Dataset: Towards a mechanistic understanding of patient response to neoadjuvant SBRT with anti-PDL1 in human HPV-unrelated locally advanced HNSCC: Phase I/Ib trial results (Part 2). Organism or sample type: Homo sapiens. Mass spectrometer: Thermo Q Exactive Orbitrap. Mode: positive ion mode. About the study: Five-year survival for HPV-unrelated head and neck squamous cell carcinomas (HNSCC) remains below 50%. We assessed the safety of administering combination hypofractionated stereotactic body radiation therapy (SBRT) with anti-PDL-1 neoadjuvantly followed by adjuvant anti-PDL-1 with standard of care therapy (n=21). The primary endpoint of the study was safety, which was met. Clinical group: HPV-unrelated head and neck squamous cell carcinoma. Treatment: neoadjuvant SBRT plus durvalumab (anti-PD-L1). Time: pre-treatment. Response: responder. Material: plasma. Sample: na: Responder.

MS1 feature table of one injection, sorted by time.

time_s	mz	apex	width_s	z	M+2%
72	146.081	2.8e4	3	-	-
72	224.076	5.2e4	9	-	-
72	203.102	3.0e4	3	-	-
73	242.982	1.2e5	52	-	-
73	99.014	4.7e4	5	-	-
73	235.169	3.1e4	6	-	-
73	237.020	3.0e4	4	-	-
73	145.960	2.6e4	3	-	-
73	133.097	3.2e4	11	-	-
73	144.043	3.1e4	7	-	-
73	252.071	4.5e4	13	-	-
73	208.039	3.7e4	8	-	-
73	127.087	3.3e4	16	-	-
73	292.887	3.1e4	2	-	-
73	143.107	2.7e4	3	-	-
74	153.033	2.5e4	7	-	-
74	102.066	3.4e4	40	-	-
74	290.977	3.0e4	1	-	-
74	116.082	2.7e4	6	-	-
74	168.123	2.6e4	2	-	-
74	301.141	2.3e4	3	-	-
75	199.029	1.0e5	38	-	-
75	99.014	4.1e4	1	-	-
75	193.999	3.0e4	2	-	-
76	137.096	2.0e4	3	-	-
76	112.520	1.2e5	6	-	-
76	351.020	7.1e4	4	-	-
76	88.503	6.3e4	40	-	-
76	124.039	2.9e4	4	-	-
76	187.931	2.5e4	4	-	-
76	111.092	5.5e4	33	-	-
77	70.029	5.7e4	13	-	-
77	128.118	4.9e4	16	-	-
77	103.087	6.2e4	36	-	-
77	86.084	3.7e4	14	-	-
77	91.050	2.7e4	10	-	-
78	352.046	3.7e4	25	-	-
78	144.043	3.3e4	3	-	-
78	142.098	2.7e4	9	-	-
78	345.129	8.4e4	11	-	-
